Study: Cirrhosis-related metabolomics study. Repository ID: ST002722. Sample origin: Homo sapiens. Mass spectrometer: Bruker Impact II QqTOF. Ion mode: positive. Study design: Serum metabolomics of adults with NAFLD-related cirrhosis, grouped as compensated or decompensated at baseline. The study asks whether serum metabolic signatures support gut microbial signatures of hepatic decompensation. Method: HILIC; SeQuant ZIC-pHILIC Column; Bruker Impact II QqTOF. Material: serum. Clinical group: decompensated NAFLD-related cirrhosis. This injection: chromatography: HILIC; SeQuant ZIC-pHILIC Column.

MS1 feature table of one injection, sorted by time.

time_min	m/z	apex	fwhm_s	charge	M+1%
29.45	72.084	4.1e2	4	-	-
29.50	211.175	6.0e2	14	-	-
29.50	241.222	5.4e2	18	-	-
29.53	435.259	6.0e2	6	-	-
29.58	297.286	1.1e3	143	-	-
29.58	90.058	5.2e2	7	-	-
29.59	144.107	6.3e2	5	-	-
29.59	411.259	4.7e2	13	-	-
29.62	297.249	6.8e2	9	-	-
29.62	283.233	4.9e2	6	-	-
29.62	435.255	3.5e2	5	-	-
29.64	269.254	9.1e2	29	-	-
29.64	403.104	5.3e2	8	-	-
29.65	111.060	5.0e2	12	-	-
29.66	450.330	6.6e2	18	-	-
29.66	130.091	4.0e2	7	-	-
29.67	433.246	6.9e2	11	-	-
29.67	72.084	6.2e2	9	-	-
29.68	313.150	9.7e2	10	-	-
29.68	144.108	7.2e2	9	-	-
29.68	86.100	6.3e2	17	-	-
29.68	125.076	6.0e2	9	-	-
29.73	393.246	5.0e2	13	-	-
29.74	329.218	6.8e2	12	-	-
29.75	663.464	1.0e3	63	-	-
29.77	246.214	9.2e2	4	-	-
29.79	269.217	6.6e2	100	-	-
29.79	433.250	5.9e2	22	-	-
29.83	229.205	6.5e2	6	-	-
29.83	345.214	4.8e2	9	-	-
29.85	200.171	6.1e2	15	-	-
29.85	452.286	5.1e2	23	-	-
29.85	272.976	2.3e3	101	-	-
29.85	329.219	5.6e2	10	-	-
29.85	146.086	4.3e2	17	-	-
29.87	522.960	8.6e2	101	-	-
29.87	147.118	6.0e2	3	-	-
29.88	91.059	5.1e2	7	-	-
29.89	136.066	5.1e2	9	-	-
29.90	107.971	6.2e2	14	-	-
29.90	171.107	4.9e2	10	-	-
29.90	211.176	4.9e2	14	-	-
29.90	663.460	5.2e2	7	-	-
29.95	393.247	5.9e2	11	-	-
29.95	420.339	4.6e2	10	-	-
29.95	664.467	4.4e2	5	-	-
29.98	628.391	5.6e2	6	-	-
30.00	144.107	4.2e2	6	-	-
30.01	311.265	5.1e2	8	-	-
30.02	128.087	5.0e2	4	-	-
30.02	91.058	3.6e2	2	-	-
30.04	297.249	7.1e2	22	-	-
30.05	241.222	7.0e2	37	-	-
30.05	171.107	5.3e2	4	-	-
30.06	329.218	8.0e2	24	-	-
30.08	172.139	6.0e2	14	-	-
30.12	213.155	5.5e2	5	-	-
30.13	450.331	6.4e2	13	-	-
30.14	255.238	7.2e2	69	-	-
30.14	345.215	6.2e2	6	-	-
30.14	255.202	6.1e2	19	-	-
30.14	283.270	1.4e3	56	-	-
30.14	205.092	8.1e2	24	-	-
30.14	344.237	5.2e2	6	-	-
30.14	359.322	4.9e2	13	-	-
30.17	171.107	6.1e2	10	-	-
30.18	141.118	6.9e2	3	-	-
30.18	150.096	6.1e2	5	-	-
30.18	146.086	5.2e2	6	-	-
30.18	185.160	3.7e2	8	-	-
30.18	171.144	3.6e2	7	-	-
30.19	147.118	6.0e2	62	-	-
30.19	388.264	5.3e2	13	-	-
30.19	200.171	5.2e2	6	-	-
30.20	283.233	4.9e2	7	-	-
30.22	246.213	1.2e3	42	-	-
30.22	163.138	4.7e2	4	-	-
30.23	135.107	6.8e2	33	-	-
30.24	269.254	1.0e3	55	-	-
30.24	199.175	5.0e2	16	-	-
30.25	432.287	4.5e2	13	-	-
30.26	344.237	6.6e2	7	-	-
30.26	144.107	5.4e2	4	-	-
30.26	200.171	5.1e2	10	-	-
30.26	210.092	3.7e2	5	-	-
30.31	227.207	5.3e2	12	-	-
30.34	102.132	6.0e2	4	-	-
30.34	130.091	5.8e2	19	-	-
30.35	311.301	1.4e3	102	-	-
30.35	331.291	4.6e2	7	-	-
30.36	117.107	6.2e2	12	-	-
30.36	664.471	5.2e2	7	-	-
30.36	91.058	4.7e2	11	-	-
30.37	680.491	2.3e3	93	-	-
30.41	345.213	5.6e2	23	-	-
30.41	113.064	4.6e2	8	-	-
30.42	416.223	7.1e2	43	-	-
30.42	210.093	6.1e2	7	-	-
30.42	255.239	7.3e2	26	-	-
30.42	315.238	6.8e2	15	-	-
30.43	344.233	6.2e2	3	-	-
30.46	723.948	6.9e2	42	-	-
30.46	255.203	6.0e2	5	-	-
30.48	144.107	5.8e2	14	-	-
30.48	433.249	5.6e2	20	-	-
30.48	146.086	4.8e2	14	-	-
30.49	339.351	5.3e2	11	-	-
30.49	185.160	4.4e2	5	-	-
30.50	191.170	1.8e3	110	-	-
30.51	331.290	6.2e2	9	-	-
30.51	450.332	4.5e2	10	-	-
30.53	109.106	3.9e2	5	-	-
30.55	113.064	6.4e2	12	-	-
30.55	229.205	5.7e2	21	-	-
30.56	185.123	3.9e2	10	-	-
30.57	172.139	6.3e2	69	-	-
30.57	210.094	5.7e2	6	-	-
30.57	213.154	5.4e2	16	-	-
30.58	141.119	6.1e2	32	-	-
30.58	682.490	5.1e2	10	-	-
30.58	343.161	4.5e2	6	-	-
30.58	340.043	4.1e2	4	-	-
30.59	128.076	7.1e2	12	-	-
30.59	200.171	5.4e2	9	-	-
30.61	432.289	3.9e2	7	-	-
30.61	205.092	7.2e2	13	-	-
30.61	163.138	6.1e2	21	-	-
30.61	664.470	5.3e2	11	-	-
30.63	561.320	5.3e2	14	-	-
30.65	239.157	5.6e2	11	-	-
30.70	145.139	7.8e2	19	-	-
30.70	130.091	7.7e2	63	-	-
30.70	476.313	4.2e2	8	-	-
30.72	255.238	6.9e2	7	-	-
30.72	210.093	6.4e2	8	-	-
30.72	205.095	4.4e2	7	-	-
30.74	211.175	7.2e2	25	-	-
30.75	115.074	7.5e2	6	-	-
30.75	682.498	3.6e2	5	-	-
30.76	171.107	6.2e2	13	-	-
30.78	347.203	4.9e2	15	-	-
30.79	121.970	4.2e2	3	-	-
30.81	239.153	5.8e2	7	-	-
30.83	146.086	6.6e2	50	-	-
30.84	344.237	5.9e2	4	-	-
30.84	628.385	5.5e2	27	-	-
30.84	110.064	4.7e2	10	-	-
30.87	420.340	5.8e2	64	-	-
30.88	128.075	6.2e2	14	-	-
30.89	311.302	9.2e2	39	-	-
30.89	331.293	5.3e2	4	-	-
30.90	628.389	4.3e2	6	-	-
30.91	163.081	3.8e2	4	-	-
30.93	251.193	5.0e2	8	-	-
30.93	109.081	7.6e2	7	-	-
30.93	359.322	7.4e2	15	-	-
30.93	128.086	6.5e2	3	-	-
30.93	339.350	4.6e2	3	-	-
30.94	144.107	7.0e2	25	-	-
30.94	136.080	4.1e2	7	-	-
30.96	210.093	9.1e2	15	-	-
30.96	388.263	6.5e2	31	-	-
30.97	171.107	6.3e2	10	-	-
30.97	113.064	4.3e2	12	-	-
31.00	246.212	8.9e2	23	-	-
31.03	251.995	5.8e2	7	-	-
31.03	329.214	5.1e2	6	-	-
31.04	664.467	5.3e2	15	-	-
31.05	152.086	6.0e2	33	-	-
31.06	150.096	1.3e3	128	-	-
31.06	114.096	1.1e3	50	-	-
31.06	628.384	6.2e2	25	-	-
31.06	124.043	3.8e2	5	-	-
31.08	115.116	1.3e3	6	-	-
31.08	416.223	9.5e2	52	-	-
31.08	331.291	9.6e2	22	-	-
31.08	89.063	5.7e2	12	-	-
31.08	476.315	4.6e2	31	-	-
31.11	153.071	4.8e2	13	-	-
31.12	255.239	6.2e2	29	-	-
31.12	163.138	5.3e2	11	-	-
31.13	376.351	4.9e2	14	-	-
31.16	265.010	1.8e3	193	-	-
31.18	433.249	7.4e2	17	-	-
31.18	144.987	7.0e2	70	-	-
31.18	696.938	7.3e2	102	-	-
31.18	723.945	5.7e2	13	-	-
31.18	325.318	5.1e2	18	-	-
31.25	420.334	7.3e2	4	-	-
31.25	297.250	6.9e2	25	-	-
31.26	359.322	8.7e2	19	-	-
31.26	73.068	5.2e2	13	-	-
31.26	561.320	4.0e2	12	-	-
31.27	344.235	7.0e2	33	-	-
31.29	246.213	1.0e3	26	-	-
31.29	388.263	6.2e2	13	-	-
31.29	364.053	6.2e2	20	-	-
31.30	110.064	6.2e2	14	-	-
31.32	126.059	7.0e2	14	-	-
31.32	229.205	6.5e2	16	-	-
